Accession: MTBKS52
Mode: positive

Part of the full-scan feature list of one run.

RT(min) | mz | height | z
1.40 | 419.956 | 3.8e1 | 1
1.40 | 453.958 | 1.8e1 | -
1.40 | 158.959 | 1.7e1 | -
1.40 | 151.058 | 1.4e1 | -
1.40 | 165.052 | 5.9e1 | -
1.40 | 141.956 | 2.4e1 | -
1.40 | 201.951 | 1.6e1 | -
1.40 | 113.961 | 1.5e1 | -
1.41 | 269.960 | 1.6e1 | -
1.42 | 134.037 | 2.4e1 | -
1.42 | 189.036 | 2.3e1 | -
1.42 | 151.064 | 1.5e1 | -
1.43 | 130.968 | 2.0e1 | -
1.43 | 435.949 | 1.9e1 | -
1.43 | 544.057 | 1.6e1 | -
1.44 | 419.949 | 5.2e1 | -
1.45 | 152.052 | 1.6e1 | -
1.46 | 118.083 | 1.6e1 | -
1.47 | 405.972 | 3.4e1 | -
1.47 | 201.956 | 1.9e1 | -
1.48 | 449.965 | 7.0e1 | -
1.48 | 462.976 | 4.0e1 | -
1.48 | 452.981 | 3.2e1 | -
1.48 | 308.083 | 2.7e1 | -
1.49 | 113.024 | 6.9e1 | -
1.49 | 450.968 | 6.8e1 | 1
1.49 | 222.058 | 6.3e1 | -
1.49 | 123.004 | 2.3e1 | -
1.49 | 170.015 | 1.7e1 | -
1.50 | 439.983 | 6.6e1 | -
1.50 | 125.019 | 6.5e1 | -
1.50 | 143.030 | 5.0e1 | -
1.50 | 444.969 | 2.0e1 | -
1.51 | 148.055 | 3.2e1 | -
1.51 | 201.949 | 2.2e1 | -
1.51 | 147.024 | 8.4e1 | -
1.51 | 409.011 | 6.9e1 | -
1.51 | 175.018 | 6.7e1 | -
1.51 | 442.971 | 4.3e1 | -
1.51 | 874.910 | 3.3e1 | -
1.51 | 247.127 | 3.3e1 | -
1.51 | 187.104 | 2.5e1 | -
1.51 | 629.984 | 1.5e1 | -
1.52 | 175.021 | 8.4e1 | -
1.52 | 407.020 | 7.6e1 | -
1.52 | 391.978 | 3.7e1 | -
1.53 | 189.115 | 2.6e1 | 1
1.53 | 287.967 | 2.4e1 | -
1.54 | 130.043 | 4.5e1 | -
1.54 | 277.025 | 4.0e1 | -
1.55 | 673.159 | 7.9e1 | -
1.55 | 104.103 | 2.6e1 | -
1.55 | 485.024 | 1.7e1 | -
1.56 | 229.146 | 7.3e1 | -
1.56 | 335.933 | 2.2e1 | -
1.57 | 348.061 | 5.1e1 | -
1.57 | 382.071 | 1.6e1 | -
1.60 | 130.046 | 5.3e1 | -
1.60 | 139.001 | 5.0e1 | -
1.60 | 188.081 | 1.9e1 | -
1.61 | 129.016 | 5.0e1 | -
1.61 | 130.962 | 2.1e1 | -
1.61 | 113.963 | 1.9e1 | -
1.61 | 148.059 | 1.7e1 | -
1.63 | 166.059 | 2.5e1 | -
1.64 | 124.047 | 1.8e1 | -
1.65 | 128.951 | 2.3e1 | -
1.67 | 170.075 | 2.2e1 | -
1.68 | 111.012 | 1.6e1 | -
1.70 | 141.955 | 4.8e1 | -
1.75 | 158.960 | 3.3e1 | -
1.75 | 128.948 | 2.7e1 | -
1.76 | 139.007 | 2.8e1 | -
1.77 | 130.962 | 2.6e1 | -
1.78 | 348.063 | 3.6e1 | -
1.79 | 141.957 | 4.1e1 | -
1.79 | 121.063 | 3.0e1 | -
1.80 | 696.069 | 6.5e1 | -
1.81 | 385.078 | 7.5e1 | -
1.81 | 538.115 | 6.3e1 | -
1.81 | 313.563 | 3.5e1 | -
1.81 | 349.034 | 1.5e1 | -
1.82 | 104.099 | 1.5e1 | -
1.83 | 673.155 | 2.1e1 | -
1.84 | 113.031 | 6.3e1 | -
1.84 | 113.961 | 3.1e1 | -
1.84 | 139.000 | 1.7e1 | -
1.85 | 524.190 | 2.5e1 | -
1.85 | 205.109 | 1.4e1 | -
1.86 | 169.010 | 1.9e1 | -
1.87 | 130.045 | 6.9e1 | -
1.88 | 538.115 | 8.5e1 | 1
1.88 | 298.560 | 6.2e1 | -
1.88 | 289.969 | 5.4e1 | -
1.88 | 119.047 | 4.5e1 | -
1.88 | 308.575 | 2.9e1 | -
1.88 | 486.093 | 2.4e1 | -
1.88 | 334.027 | 2.0e1 | -
1.88 | 594.155 | 1.9e1 | -
1.88 | 269.563 | 1.6e1 | -
